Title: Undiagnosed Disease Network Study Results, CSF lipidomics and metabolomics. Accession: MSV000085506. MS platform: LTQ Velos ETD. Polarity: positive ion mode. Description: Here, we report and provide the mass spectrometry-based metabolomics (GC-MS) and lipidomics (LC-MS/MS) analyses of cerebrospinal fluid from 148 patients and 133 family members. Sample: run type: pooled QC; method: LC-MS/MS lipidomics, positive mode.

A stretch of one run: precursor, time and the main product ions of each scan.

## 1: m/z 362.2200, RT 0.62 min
          mz    intensity
=========================
     97.1207           13
    111.0809            7
    113.0080           16
    157.0815           11
    302.2869            8
    303.1392            8
    318.0893            7
    326.9756           13
    344.2722           22
    345.2077          100

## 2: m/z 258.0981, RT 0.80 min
          mz    intensity
=========================
    169.0212            2
    198.1178            2
    212.0704            4
    213.1039            7
    216.1103            4
    223.1027           14
    240.1086           19
    241.1852           99
    258.0981          100

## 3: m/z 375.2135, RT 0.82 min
          mz    intensity
=========================
    271.1989           28
    287.1631           31
    315.0756           27
    316.9702           27
    319.1750           54
    331.2236           20
    333.1555           18
    340.1535           29
    357.2114          100
    358.2323           63

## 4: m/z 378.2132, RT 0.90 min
          mz    intensity
=========================
     99.0651           54
    113.1128           45
    115.1498           33
    157.0778           46
    248.0955           26
    290.2205           23
    293.0550           22
    343.2628           54
    360.1558           87
    361.1938          100

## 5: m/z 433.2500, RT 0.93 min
          mz    intensity
=========================
    141.1555           11
    197.1577           11
    275.1628           12
    313.1833           15
    320.8988           18
    322.9540           21
    373.1889           17
    375.0693           24
    415.2576          100
    416.1404           57

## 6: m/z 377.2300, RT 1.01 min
          mz    intensity
=========================
    263.0935            9
    299.0485           11
    317.0838           22
    319.2270           20
    331.2882           13
    341.3860           20
    342.2501           13
    359.2085          100
    360.1879           20
    377.2273           73

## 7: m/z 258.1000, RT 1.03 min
          mz    intensity
=========================
    170.1958            2
    186.1071            3
    212.0809            6
    213.2486            7
    216.0131            3
    223.1775           11
    226.2638            4
    240.2104           14
    241.1180          100

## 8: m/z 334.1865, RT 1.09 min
          mz    intensity
=========================
     97.0543           40
    101.0536           50
    113.1064           35
    115.0427           35
    148.9968           30
    169.0533           30
    171.0533           51
    299.2436           29
    316.1994           41
    317.1222          100

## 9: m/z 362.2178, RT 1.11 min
          mz    intensity
=========================
     99.0895            9
    113.0459            9
    157.1005           13
    215.0508            7
    285.1644            8
    299.0807           12
    302.1476            9
    327.2506           17
    344.2153           14
    345.1189          100

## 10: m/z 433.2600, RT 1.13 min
          mz    intensity
=========================
    127.1627           15
    275.0242           14
    320.9571           36
    322.9666           25
    373.0269           49
    375.1606           31
    397.3813           15
    398.2455           16
    415.2755           86
    416.2342          100

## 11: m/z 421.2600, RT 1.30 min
          mz    intensity
=========================
    109.0763           50
    123.0806          100
    140.8969           50
    164.9239           63
    224.1800           52
    333.1370           56
    333.1642           72
    357.0569           55
    361.1605           80
    403.2088           71

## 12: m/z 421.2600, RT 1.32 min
          mz    intensity
=========================
    321.0392           12
    333.1933           11
    359.3423           10
    361.1328           41
    363.0942           17
    377.0186           12
    385.2212           12
    386.1861           10
    403.2152          100
    404.1854           27

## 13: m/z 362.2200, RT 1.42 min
          mz    intensity
=========================
     97.1241           12
     98.9759           14
    123.0968            9
    157.1330           13
    302.2530           12
    303.0544            8
    317.2391            9
    327.1827           13
    344.2339           26
    345.1617          100

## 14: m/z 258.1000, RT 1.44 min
          mz    intensity
=========================
    168.1821            3
    173.0995            3
    183.1931            2
    212.1748            3
    213.2664            5
    216.1199            3
    217.0457            2
    223.1836            8
    240.1224           16
    241.1693          100

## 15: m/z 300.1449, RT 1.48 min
          mz    intensity
=========================
    222.0687            3
    240.2474            5
    240.9782            6
    254.2525            7
    258.1862            4
    264.1659            5
    281.3275            4
    282.2205           53
    283.0863          100
    288.7168            4

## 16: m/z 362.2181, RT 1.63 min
          mz    intensity
=========================
     97.0547            9
    101.1269            8
    113.0442           10
    141.1309            7
    157.0289           12
    302.1796           10
    327.1658           17
    344.2965           26
    345.1453          100
    362.2150           15

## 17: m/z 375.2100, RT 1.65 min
          mz    intensity
=========================
    271.0297           11
    273.0135           12
    298.1096           16
    315.1059           29
    317.1264           13
    319.1706           15
    331.2869           20
    347.3254           11
    357.2468          100
    358.2942           49

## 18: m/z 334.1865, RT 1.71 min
          mz    intensity
=========================
     97.1002           40
     99.0989           22
    109.0005           26
    113.0249           23
    115.1182           31
    167.0253           23
    169.0872           37
    171.0595           23
    316.2679           37
    317.1863          100

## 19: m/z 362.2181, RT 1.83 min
          mz    intensity
=========================
     97.0689            6
     99.1162            9
    101.0545            8
    113.0738           14
    123.1047            7
    277.0746            8
    327.0891           14
    344.2015           18
    345.1561          100
    362.2192           20

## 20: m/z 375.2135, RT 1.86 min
          mz    intensity
=========================
    231.0762            8
    271.2404            9
    313.1106           10
    315.1511           26
    317.1481           24
    319.1964           12
    331.0886           16
    339.2030           11
    357.2970          100
    358.2432           33

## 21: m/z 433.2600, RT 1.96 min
          mz    intensity
=========================
    289.2443           21
    313.2058           13
    320.9733           46
    322.9199           28
    345.2792           18
    373.2049           31
    375.2093           22
    389.1346           26
    415.2838          100
    416.2522           71

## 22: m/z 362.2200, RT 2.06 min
          mz    intensity
=========================
     97.0927            8
     99.0835           15
    101.0434           11
    113.1398            9
    157.1134            9
    299.2169            7
    302.3087           11
    327.2799           16
    344.2309           20
    345.1843          100

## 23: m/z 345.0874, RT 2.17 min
          mz    intensity
=========================
    199.2380            8
    211.1255            9
    245.0590           14
    271.1632            8
    285.2070           10
    299.3106            9
    303.8530            9
    327.1785          100
    328.2570           42
    336.3416           13

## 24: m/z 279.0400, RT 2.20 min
          mz    intensity
=========================
    183.0526           50
    197.0779           51
    201.0711           65
    205.1118           15
    215.0670           83
    228.9967           16
    236.2145            6
    243.0566           25
    247.0515           62
    261.0592          100

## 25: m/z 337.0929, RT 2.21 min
          mz    intensity
=========================
    249.1803            7
    277.1513            9
    279.2272            6
    291.1642           11
    293.0465           15
    294.2059           10
    301.2382           10
    305.1315            8
    319.0923          100
    337.0945           28

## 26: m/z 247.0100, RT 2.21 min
          mz    intensity
=========================
    117.0102            6
    147.0210            4
    165.0316           15
    183.0422          100
    188.0712            6
    229.0031           85
    247.0139           54

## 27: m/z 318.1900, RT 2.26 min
          mz    intensity
=========================
     99.0304           20
    157.0847           39
    215.1526           14
    221.1023           14
    229.1310           38
    259.2204           17
    283.0904           26
    299.1483           22
    300.0933           71
    301.2107          100

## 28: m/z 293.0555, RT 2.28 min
          mz    intensity
=========================
    197.0703           40
    215.0175          100
    242.9513           12
    261.0039           99
    275.0286           59

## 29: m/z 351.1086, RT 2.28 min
          mz    intensity
=========================
    218.1876           37
    235.2736           20
    239.2318           19
    291.1526           49
    293.0856          100
    308.2900           64
    316.0581           38
    333.1607           59
    334.2201           52
    335.2656           19

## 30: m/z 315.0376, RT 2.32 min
          mz    intensity
=========================
    136.1398           15
    187.1710            4
    219.2330            5
    255.1766            5
    269.2729            5
    283.0794          100
    287.2123            8
    296.2592           14
    297.1716           33
    298.1588            8

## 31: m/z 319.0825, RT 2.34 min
          mz    intensity
=========================
    199.1487           29
    201.0577           39
    254.9597           25
    257.8663           28
    259.1832           64
    260.2788           42
    287.1396           27
    301.1432          100
    302.2438           64
    310.1175           25

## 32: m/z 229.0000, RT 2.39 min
          mz    intensity
=========================
     83.0859            3
    117.0015           12
    147.0020           33
    164.9899          100
    198.9321            9
    211.0167            5

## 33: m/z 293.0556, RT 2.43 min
          mz    intensity
=========================
    197.0341           37
    215.0455           96
    242.9941           14
    260.9756          100
    274.9799           52

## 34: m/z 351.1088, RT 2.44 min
          mz    intensity
=========================
    103.8796           44
    104.9703           37
    118.8383           42
    129.0777           37
    132.0791           38
    171.1204          100
    193.8098           44

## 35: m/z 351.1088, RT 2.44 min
          mz    intensity
=========================
    171.0829           21
    235.2348           16
    237.1894           17
    238.0278           18
    288.2585           20
    291.0258           42
    293.0405           48
    308.1632           17
    332.2914           27
    333.3427          100

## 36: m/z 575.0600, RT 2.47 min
          mz    intensity
=========================
    283.0112           95
    315.0378          100
    575.0601           12

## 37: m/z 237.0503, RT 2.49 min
          mz    intensity
=========================
    119.0629           20
    131.1185            7
    138.0623            2
    141.1103            6
    163.1703            4
    177.1581            3
    205.0867          100
    219.2247           17
    220.2590            4

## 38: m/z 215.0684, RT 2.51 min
          mz    intensity
=========================
     71.0464            5
     83.0765           16
     97.0801            8
    101.0536           24
    119.0326          100
    137.1014            2
    165.0082           12
    183.0943            2
    185.0838            2
    197.1261            3

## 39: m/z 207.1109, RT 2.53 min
          mz    intensity
=========================
     75.0126           18
     93.0510           20
    121.1078           23
    133.0616           24
    149.0623           18
    164.0609          100
    165.1723           90
    166.1120           19
    174.0188           22
    189.2142           82

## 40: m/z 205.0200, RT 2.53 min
          mz    intensity
=========================
    131.0265           66
    143.1094           11
    147.0993           22
    159.1198           11
    160.1575           16
    167.1107            9
    172.1183          100
    173.1729           11
    187.1490           23
    188.1308           32

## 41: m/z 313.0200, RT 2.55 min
          mz    intensity
=========================
    181.2015           72
    195.1127           33
    231.0641           36
    237.0411           34
    238.0948           51
    253.0663           53
    255.0318           32
    281.1777           43
    295.2078          100
    296.1641           45

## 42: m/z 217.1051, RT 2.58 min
          mz    intensity
=========================
     83.1161           33
    119.0532           42
    121.0692           73
    153.1317           55
    155.1594           24
    159.0990           24
    173.1723           54
    185.2096           33
    199.1884          100
    200.1747           42

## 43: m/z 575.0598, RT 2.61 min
          mz    intensity
=========================
    282.9785           94
    315.0269          100
    411.0833            6
    493.0347           11
    515.1290            3
    517.1243            3
    531.0549            3
    557.2664            4
    566.0117            3

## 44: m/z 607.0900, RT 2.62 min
          mz    intensity
=========================
    128.9538           29
    283.0150            2
    292.9614           12
    315.0377          100

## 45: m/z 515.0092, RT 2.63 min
          mz    intensity
=========================
    104.9923           33
    186.9957          100
    268.9991           48

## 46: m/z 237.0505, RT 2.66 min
          mz    intensity
=========================
    119.0410            6
    123.0752            2
    163.1424           18
    173.1158            3
    177.2183            3
    179.1463            3
    191.2139            3
    205.1476          100
    219.1260            9

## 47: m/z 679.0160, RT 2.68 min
          mz    intensity
=========================
    104.9922           11
    186.9958           48
    268.9991          100

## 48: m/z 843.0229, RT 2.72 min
          mz    intensity
=========================
    514.9385           18
    596.9490            5
    678.3469           13
    678.9938          100
    760.9100           46

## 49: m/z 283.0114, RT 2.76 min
          mz    intensity
=========================
     89.0924           30
    133.1302           68
    177.1912           66
    195.1657           27
    223.1331           36
    239.2339           27
    249.1299           31
    250.1306           38
    251.0971           47
    265.1472          100

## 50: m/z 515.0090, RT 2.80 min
          mz    intensity
=========================
    104.9923           33
    186.9958          100
    268.9991           45

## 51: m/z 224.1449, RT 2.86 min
          mz    intensity
=========================
    136.1063            4
    137.1125            7
    163.0950           12
    163.1172            5
    164.1012           33
    164.1233            8
    165.1075           11
    205.1057           33
    206.1118          100
    207.1180           35

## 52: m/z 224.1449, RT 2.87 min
          mz    intensity
=========================
    205.1987           36
    206.1103          100
    207.0762           33

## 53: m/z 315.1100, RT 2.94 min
          mz    intensity
=========================
    118.9871           22
    159.0813            8
    187.1118           32
    189.0298           11
    219.0400           34
    241.0983           14
    269.1881           11
    283.0114          100
    283.1092           28
    297.1829            9

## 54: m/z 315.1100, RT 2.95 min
          mz    intensity
=========================
    165.1598           13
    187.1231           44
    217.0057           11
    254.8930           39
    256.0326           14
    269.2207           40
    279.1676           20
    283.1553           79
    297.1697          100
    298.2487           28

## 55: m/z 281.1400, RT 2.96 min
          mz    intensity
=========================
    163.0951            4
    188.0904            8
    189.0966            8
    205.1058           19
    206.1118           21
    220.1168           45
    221.1227          100
    248.1117            6
    249.1178           13
    281.1425            5

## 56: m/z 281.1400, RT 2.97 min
          mz    intensity
=========================
    204.1693            3
    205.1584           19
    206.1497           16
    220.1319           10
    221.1357           19
    248.1692           52
    249.0946          100
    263.1468            4

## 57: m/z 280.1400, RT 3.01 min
          mz    intensity
=========================
    146.0645            4
    147.0350            3
    204.0943           10
    205.1111           21
    219.0848            5
    220.1026           18
    247.1343           24
    248.1054          100
    262.2161            3
    280.1399            3

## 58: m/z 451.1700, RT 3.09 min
          mz    intensity
=========================
    165.0316           16
    231.0788            8
    331.1314          100
    339.0402           13
    369.1837            8
    377.0927           43
    387.1944           54
    395.1028           93
    433.1550           51
    451.1647           39

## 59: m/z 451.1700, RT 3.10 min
          mz    intensity
=========================
    331.1543            4
    387.2013           53
    394.3090            5
    395.1604          100
    433.1532           44

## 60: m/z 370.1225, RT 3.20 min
          mz    intensity
=========================
    156.1357            9
    281.1564            5
    294.0539           18
    310.1390            5
    311.2568           98
    312.2588           56
    322.1376          100
    338.0743           41
    352.2173           16
    353.2800           17

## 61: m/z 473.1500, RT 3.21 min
          mz    intensity
=========================
    102.0915            1
    125.0965            1
    333.1663            1
    373.1975            5
    409.1761           12
    417.0842            1
    426.2859            1
    473.1474          100

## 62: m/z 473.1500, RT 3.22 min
          mz    intensity
=========================
    333.1402            2
    373.1897           12
    409.1389            8
    410.1457            2
    413.1411            2
    417.1172            4
    426.2426            2
    455.1910            5
    456.2284            2
    473.1558          100

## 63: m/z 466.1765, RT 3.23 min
          mz    intensity
=========================
    106.1218           12
    109.1017           15
    331.1327           49
    332.1345           84
    370.1863           14
    377.0845           15
    378.0970           31
    388.1966           53
    393.0886           45
    434.1576          100

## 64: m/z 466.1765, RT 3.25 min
          mz    intensity
=========================
    388.2184            8
    408.2345            2
    409.1313            3
    410.1334            8
    431.2478            2
    433.3672            2
    434.2287           11
    447.4755            4
    448.4401           13
    449.1699          100

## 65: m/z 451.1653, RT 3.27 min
          mz    intensity
=========================
    331.0711            5
    387.1727           49
    395.0601          100
    395.6826            2
    433.1306           44

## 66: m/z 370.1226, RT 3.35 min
          mz    intensity
=========================
    156.1110            6
    289.2982            6
    294.1788           12
    311.1976            5
    322.1863          100
    323.1860            5
    338.1001           38
    351.4142            3
    352.2211           14
    353.1882           11

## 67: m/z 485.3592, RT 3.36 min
          mz    intensity
=========================
    102.0834           18
    128.0955            5
    184.1571          100
    302.1783           96
    385.2894           26
    424.3271            9
    425.2502            3
    429.0753            7
    467.2741            8
    485.3629           86

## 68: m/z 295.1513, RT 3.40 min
          mz    intensity
=========================
    162.0644          100
    235.2396            4
    249.2754            3
    253.2837            2
    259.2238            5
    263.1245            3
    277.2020           45

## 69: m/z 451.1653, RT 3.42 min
          mz    intensity
=========================
    331.0994            4
    377.0675            2
    387.1915           53
    395.0705          100
    395.7119            2
    433.1317           43

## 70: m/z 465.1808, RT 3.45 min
          mz    intensity
=========================
    331.1422            4
    377.0972            3
    387.1963           62
    409.1330           36
    433.1790          100

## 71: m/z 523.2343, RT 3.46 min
          mz    intensity
=========================
    423.2008           17
    435.3148           14
    449.1821           17
    463.2362           26
    465.1949          100
    467.0959           16
    479.1543           34
    487.3611           15
    505.2771           49
    506.3055           14

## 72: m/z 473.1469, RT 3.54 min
          mz    intensity
=========================
    409.2011           12
    410.1863            1
    413.1754            2
    417.0722            3
    425.4940            1
    454.4142            1
    455.2450            5
    456.3831            1
    467.4584            2
    473.1479          100

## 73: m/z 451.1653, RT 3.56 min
          mz    intensity
=========================
    331.1552            5
    387.1936           51
    395.1087          100
    433.1564           44

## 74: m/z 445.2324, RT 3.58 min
          mz    intensity
=========================
    271.1578           17
    369.3593           10
    385.2428           12
    389.2802           12
    399.3223           12
    409.1949           12
    413.2791           10
    427.2612           87
    428.3397          100
    429.2444           38

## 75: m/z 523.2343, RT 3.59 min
          mz    intensity
=========================
    391.3350            6
    423.2829            8
    435.2502            9
    449.1998            8
    463.2831           15
    465.1712          100
    477.1194            6
    479.2622            9
    505.1491           39
    506.3133           14

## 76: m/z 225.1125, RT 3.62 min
          mz    intensity
=========================
     54.9316           60
     81.0811           97
     97.0469           15
     99.0616           24
    107.1307            7
    109.1086           10
    125.0567           13
    153.0851          100
    179.2097            6
    207.0984           23

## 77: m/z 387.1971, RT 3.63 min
          mz    intensity
=========================
    105.0699           28
    175.0158           12
    231.0787            7
    275.0687            9
    331.1312          100
    387.1945           10

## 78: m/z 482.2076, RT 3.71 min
          mz    intensity
=========================
    419.2279            5
    422.3474            4
    425.1794            5
    426.1737            7
    439.7296            3
    447.3575            3
    450.3979            3
    463.3000            3
    464.3190           15
    465.2291          100

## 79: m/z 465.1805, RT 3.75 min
          mz    intensity
=========================
    331.1563            4
    377.1420            2
    387.2135           65
    409.1360           39
    433.1717          100

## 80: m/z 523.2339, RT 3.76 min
          mz    intensity
=========================
    423.3487            3
    463.1344            7
    465.2015          100
    479.2433            2
    504.8596            5
    506.0738            9

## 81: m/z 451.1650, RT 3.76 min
          mz    intensity
=========================
    331.1583            4
    387.2380           55
    395.1263          100
    433.1905           45

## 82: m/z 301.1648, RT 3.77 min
          mz    intensity
=========================
    159.1642           13
    213.1567           19
    241.2221           32
    243.2713           13
    245.1816           21
    255.2392           31
    259.2902           14
    273.2009           13
    283.2001          100
    284.2329           25

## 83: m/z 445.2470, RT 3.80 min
          mz    intensity
=========================
    271.2465           12
    313.2130            7
    385.0828            9
    387.3249           10
    389.1215           10
    409.1555            8
    413.4029            9
    427.2003           70
    428.2793          100
    429.2049           21

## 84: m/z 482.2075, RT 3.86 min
          mz    intensity
=========================
    404.1755            4
    409.2038            3
    419.2650            3
    425.2549            3
    426.1637            4
    439.8893            4
    450.2780            3
    463.2922            2
    465.2180          100

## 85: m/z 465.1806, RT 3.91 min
          mz    intensity
=========================
    331.1267            4
    377.0809            3
    387.1607           64
    409.0815           36
    433.1180          100
    433.8866            3

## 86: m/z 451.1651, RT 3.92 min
          mz    intensity
=========================
    331.1920            4
    377.1904            2
    387.1939           54
    395.1358          100
    395.7710            2
    433.1786           47

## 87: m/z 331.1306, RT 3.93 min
          mz    intensity
=========================
     83.0862           11
    101.0812            5
    175.0072           67
    181.0267            6
    227.0743            7
    231.0790           41
    275.0913          100
    301.1633            2
    313.1930            7

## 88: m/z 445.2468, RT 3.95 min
          mz    intensity
=========================
    211.1372            5
    297.1855            5
    353.2973            5
    369.2314            9
    385.3314            8
    387.1394            8
    409.3514            5
    427.2860           35
    428.4287          100
    429.2760           14

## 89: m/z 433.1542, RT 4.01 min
          mz    intensity
=========================
    147.0291            2
    321.0270           20
    347.1226            5
    377.1136          100
    387.1822            5
    388.2149            7
    415.2931            3

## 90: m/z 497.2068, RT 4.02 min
          mz    intensity
=========================
    197.0679           13
    301.1393            3
    401.2348           46
    419.2225          100
    419.8568            3
    440.1927            5
    441.1665            8
    447.1924           24
    465.2068           58
    479.2144           27

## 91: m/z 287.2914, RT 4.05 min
          mz    intensity
=========================
    104.1252           10
    128.1336           15
    147.1252          100
    269.2515            6

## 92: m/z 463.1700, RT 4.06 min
          mz    intensity
=========================
    275.0087           16
    351.0401           23
    407.1029          100
    463.1660           32

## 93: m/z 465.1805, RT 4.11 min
          mz    intensity
=========================
    331.1700            4
    377.1404            3
    387.2103           63
    409.1195           34
    433.1599          100

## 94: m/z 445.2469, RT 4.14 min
          mz    intensity
=========================
    283.0661           17
    341.1821           11
    346.2734           16
    365.4311           13
    385.1245           36
    387.2108           28
    391.2915           22
    427.4860          100
    428.2906           49
    429.3289           51

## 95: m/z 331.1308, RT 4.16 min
          mz    intensity
=========================
     83.0862           10
    101.0598            5
    175.0256           71
    181.0257            6
    227.0694            9
    231.0779           41
    275.0583          100
    301.1177            2
    313.1944            4

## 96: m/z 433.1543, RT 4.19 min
          mz    intensity
=========================
    147.0163            2
    321.0323           18
    347.1753            5
    377.1001          100
    387.1517            3
    388.2009            4

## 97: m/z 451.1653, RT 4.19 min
          mz    intensity
=========================
    331.1063            3
    377.1530            3
    387.1783           50
    395.0734          100
    395.6817            3
    433.1400           45
    434.1479            5

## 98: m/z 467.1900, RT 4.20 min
          mz    intensity
=========================
    331.1322           13
    332.1348           22
    333.1362           80
    371.1888           18
    378.0923            9
    379.0977           30
    389.2003           56
    411.1228           10
    435.1609          100
    467.1873           92

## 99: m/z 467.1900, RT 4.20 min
          mz    intensity
=========================
    332.1417            3
    387.2329           10
    388.1908           63
    389.1680           37
    409.1022            7
    410.0983           25
    411.1122           14
    433.2775           11
    434.1616          100
    435.1149           63

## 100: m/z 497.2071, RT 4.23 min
          mz    intensity
=========================
    197.0615           13
    301.1508            3
    401.2253           46
    419.1879          100
    440.1560            3
    441.1560            7
    447.1602           23
    465.1542           59
    479.2046           27
